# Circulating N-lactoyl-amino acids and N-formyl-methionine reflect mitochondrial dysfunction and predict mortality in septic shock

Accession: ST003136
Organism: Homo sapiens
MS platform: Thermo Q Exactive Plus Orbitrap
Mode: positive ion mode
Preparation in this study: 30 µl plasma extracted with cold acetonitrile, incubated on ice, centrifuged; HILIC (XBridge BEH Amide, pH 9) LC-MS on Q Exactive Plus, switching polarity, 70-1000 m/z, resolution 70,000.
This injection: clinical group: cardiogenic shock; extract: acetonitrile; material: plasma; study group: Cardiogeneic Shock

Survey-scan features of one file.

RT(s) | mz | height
245 | 228.076 | 5.2e4
245 | 235.071 | 5.0e4
245 | 806.567 | 4.9e4
245 | 117.066 | 4.9e4
245 | 101.035 | 4.7e4
245 | 457.160 | 3.7e4
245 | 375.097 | 3.5e4
246 | 107.049 | 7.4e5
246 | 91.054 | 6.2e5
246 | 126.066 | 3.0e5
246 | 218.092 | 1.9e5
246 | 496.339 | 1.5e5
246 | 321.119 | 1.5e5
246 | 93.070 | 1.3e5
246 | 611.343 | 1.2e5
246 | 134.118 | 9.5e4
246 | 105.070 | 7.8e4
246 | 288.086 | 7.3e4
246 | 307.144 | 7.1e4
246 | 305.186 | 4.8e4
246 | 183.102 | 4.5e4
246 | 374.089 | 4.5e4
246 | 214.089 | 4.4e4
246 | 520.339 | 4.4e4
246 | 334.137 | 4.3e4
246 | 804.550 | 4.2e4
246 | 381.259 | 4.1e4
246 | 151.086 | 3.4e4
247 | 595.348 | 8.2e5
247 | 167.083 | 6.4e5
247 | 359.111 | 6.3e5
247 | 175.079 | 6.1e5
247 | 190.086 | 4.9e5
247 | 758.568 | 3.6e5
247 | 313.096 | 2.9e5
247 | 436.121 | 2.5e5
247 | 207.112 | 2.4e5
247 | 375.085 | 2.2e5
247 | 477.213 | 2.1e5
247 | 77.038 | 2.1e5
247 | 782.568 | 2.0e5
247 | 200.139 | 1.9e5
247 | 760.583 | 1.8e5
247 | 203.053 | 1.6e5
247 | 430.161 | 1.6e5
247 | 668.399 | 1.5e5
247 | 784.583 | 1.3e5
247 | 148.076 | 1.3e5
247 | 158.117 | 1.2e5
247 | 119.073 | 1.1e5
247 | 102.046 | 1.0e5
247 | 434.239 | 9.4e4
247 | 810.599 | 8.1e4
247 | 314.148 | 8.1e4
247 | 431.182 | 7.4e4
247 | 308.172 | 6.8e4
247 | 528.197 | 6.2e4
247 | 109.076 | 5.9e4
247 | 285.075 | 5.8e4
247 | 317.160 | 5.5e4
247 | 155.081 | 5.4e4
247 | 536.250 | 5.2e4
247 | 385.219 | 4.9e4
247 | 532.152 | 4.9e4
247 | 142.061 | 4.5e4
247 | 195.121 | 4.1e4
247 | 305.162 | 3.6e4
247 | 378.240 | 3.6e4
247 | 87.092 | 2.9e4
249 | 94.065 | 4.7e5
249 | 253.056 | 3.5e5
249 | 136.076 | 3.5e5
249 | 85.028 | 2.6e5
249 | 234.167 | 2.1e5
249 | 261.094 | 2.0e5
249 | 303.095 | 1.7e5
249 | 281.113 | 1.5e5
249 | 144.102 | 1.4e5
249 | 358.115 | 1.3e5
249 | 666.384 | 1.3e5
249 | 397.111 | 1.3e5
249 | 247.048 | 1.3e5
249 | 624.286 | 1.2e5
249 | 786.600 | 1.1e5
249 | 463.085 | 1.0e5
249 | 226.024 | 1.0e5
249 | 593.333 | 9.8e4
249 | 494.079 | 9.3e4
249 | 646.415 | 9.0e4
249 | 163.086 | 8.5e4
249 | 115.075 | 7.3e4
249 | 780.550 | 7.3e4
249 | 79.054 | 7.2e4
249 | 127.086 | 7.1e4
249 | 174.055 | 7.0e4
249 | 104.062 | 6.1e4
249 | 183.076 | 5.5e4
249 | 172.119 | 5.3e4
249 | 307.005 | 5.1e4
249 | 417.165 | 4.8e4
